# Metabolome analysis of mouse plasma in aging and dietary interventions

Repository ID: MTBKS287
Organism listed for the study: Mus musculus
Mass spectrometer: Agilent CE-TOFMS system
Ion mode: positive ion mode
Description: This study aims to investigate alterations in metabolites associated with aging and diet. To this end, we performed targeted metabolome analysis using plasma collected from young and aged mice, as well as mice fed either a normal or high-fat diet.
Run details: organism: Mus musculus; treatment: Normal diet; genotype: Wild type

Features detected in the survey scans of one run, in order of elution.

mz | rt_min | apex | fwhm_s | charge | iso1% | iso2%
68.020 | 31.84 | 4.2e3 | 14 | - | - | -
66.286 | 31.85 | 7.3e3 | 5 | - | - | -
66.033 | 31.87 | 8.4e3 | 5 | - | - | -
67.398 | 31.88 | 2.5e3 | 5 | - | - | -
151.095 | 31.89 | 4.0e3 | 8 | - | - | -
66.211 | 31.90 | 8.1e3 | 6 | - | - | -
425.220 | 31.97 | 6.7e3 | 23 | - | - | -
68.999 | 31.97 | 5.2e3 | 35 | - | - | -
66.841 | 31.97 | 3.5e3 | 6 | - | - | -
67.021 | 31.97 | 3.2e3 | 8 | - | - | -
117.010 | 31.97 | 3.1e3 | 17 | - | - | -
97.216 | 31.99 | 2.5e3 | 9 | - | - | -
165.063 | 32.03 | 3.4e3 | 7 | - | - | -
134.997 | 32.04 | 5.5e3 | 6 | - | - | -
66.549 | 32.05 | 4.6e3 | 5 | - | - | -
66.521 | 32.06 | 5.1e3 | 4 | - | - | -
68.023 | 32.06 | 4.1e3 | 4 | - | - | -
83.149 | 32.06 | 2.8e3 | 8 | - | - | -
66.898 | 32.07 | 3.3e3 | 8 | - | - | -
67.025 | 32.07 | 3.2e3 | 15 | - | - | -
66.028 | 32.08 | 8.8e3 | 20 | - | - | -
151.089 | 32.09 | 4.2e3 | 43 | - | - | -
66.803 | 32.13 | 3.7e3 | 7 | - | - | -
311.254 | 32.15 | 4.8e3 | 103 | - | - | -
165.004 | 32.15 | 2.7e3 | 7 | - | - | -
107.072 | 32.16 | 4.4e3 | 18 | - | - | -
83.149 | 32.17 | 3.2e3 | 3 | - | - | -
66.427 | 32.24 | 5.8e3 | 5 | - | - | -
66.747 | 32.24 | 4.0e3 | 5 | - | - | -
65.906 | 32.25 | 9.7e3 | 5 | - | - | -
107.072 | 32.25 | 3.6e3 | 7 | - | - | -
116.996 | 32.26 | 4.9e3 | 9 | - | - | -
107.069 | 32.26 | 3.7e3 | 7 | - | - | -
67.162 | 32.26 | 3.3e3 | 7 | - | - | -
68.020 | 32.27 | 3.9e3 | 11 | - | - | -
66.024 | 32.28 | 8.7e3 | 5 | - | - | -
66.808 | 32.28 | 3.8e3 | 7 | - | - | -
135.002 | 32.30 | 8.0e3 | 21 | - | - | -
165.059 | 32.30 | 3.8e3 | 28 | - | - | -
182.038 | 32.30 | 3.0e3 | 3 | - | - | -
134.996 | 32.31 | 4.6e3 | 5 | - | - | -
66.615 | 32.33 | 4.8e3 | 9 | - | - | -
66.305 | 32.34 | 6.9e3 | 6 | - | - | -
69.000 | 32.34 | 4.8e3 | 6 | - | - | -
83.149 | 32.34 | 2.9e3 | 21 | - | - | -
67.026 | 32.36 | 3.3e3 | 6 | - | - | -
65.930 | 32.37 | 9.6e3 | 7 | - | - | -
93.019 | 32.37 | 7.1e3 | 1955 | - | - | -
66.992 | 32.39 | 3.0e3 | 6 | - | - | -
65.996 | 32.40 | 8.8e3 | 4 | - | - | -
68.023 | 32.40 | 4.1e3 | 7 | - | - | -
116.997 | 32.41 | 5.3e3 | 9 | - | - | -
97.202 | 32.41 | 2.6e3 | 5 | - | - | -
65.893 | 32.44 | 1.0e4 | 5 | - | - | -
51.106 | 32.44 | 2.5e3 | 20 | - | - | -
66.024 | 32.48 | 8.4e3 | 4 | - | - | -
68.998 | 32.49 | 5.6e3 | 242 | - | - | -
66.813 | 32.51 | 3.6e3 | 7 | - | - | -
65.855 | 32.54 | 1.1e4 | 5 | - | - | -
65.911 | 32.54 | 1.0e4 | 7 | - | - | -
66.196 | 32.54 | 9.8e3 | 4 | - | - | -
66.230 | 32.55 | 7.9e3 | 7 | - | - | -
66.874 | 32.56 | 3.6e3 | 10 | - | - | -
182.033 | 32.56 | 3.6e3 | 62 | - | - | -
116.986 | 32.58 | 4.4e3 | 4 | - | - | -
66.024 | 32.59 | 9.1e3 | 4 | - | - | -
107.072 | 32.59 | 3.9e3 | 19 | - | - | -
66.305 | 32.60 | 6.9e3 | 6 | - | - | -
66.352 | 32.60 | 6.5e3 | 5 | - | - | -
64.976 | 32.60 | 2.6e3 | 6 | - | - | -
87.080 | 32.61 | 2.8e3 | 24 | - | - | -
66.380 | 32.63 | 6.2e3 | 4 | - | - | -
66.653 | 32.63 | 4.2e3 | 5 | - | - | -
68.021 | 32.63 | 3.9e3 | 9 | - | - | -
369.301 | 32.64 | 4.6e3 | 236 | - | - | -
151.045 | 32.65 | 1.0e4 | 667 | 1 | 18 | -
135.002 | 32.65 | 9.4e3 | 8 | - | - | -
153.007 | 32.65 | 8.9e3 | 6 | - | - | -
133.035 | 32.65 | 8.5e3 | 699 | - | - | -
162.990 | 32.65 | 6.0e3 | 7 | - | - | -
165.063 | 32.65 | 4.1e3 | 5 | - | - | -
84.962 | 32.65 | 4.0e3 | 6 | - | - | -
111.991 | 32.65 | 2.9e3 | 6 | - | - | -
66.969 | 32.67 | 3.2e3 | 5 | - | - | -
425.213 | 32.70 | 6.7e3 | 8 | - | - | -
66.465 | 32.70 | 5.4e3 | 13 | - | - | -
68.017 | 32.70 | 4.2e3 | 8 | - | - | -
64.979 | 32.70 | 2.6e3 | 8 | - | - | -
107.069 | 32.74 | 4.1e3 | 10 | - | - | -
67.162 | 32.74 | 3.5e3 | 4 | - | - | -
66.936 | 32.77 | 3.3e3 | 5 | - | - | -
66.775 | 32.79 | 3.7e3 | 10 | - | - | -
117.010 | 32.79 | 2.7e3 | 7 | - | - | -
65.836 | 32.80 | 1.2e4 | 8 | - | - | -
297.245 | 32.80 | 2.6e3 | 9 | - | - | -
66.672 | 32.84 | 4.2e3 | 4 | - | - | -
68.067 | 32.84 | 2.7e3 | 5 | - | - | -
425.213 | 32.86 | 6.6e3 | 16 | - | - | -
68.021 | 32.86 | 4.2e3 | 11 | - | - | -
66.620 | 32.87 | 4.6e3 | 7 | - | - | -
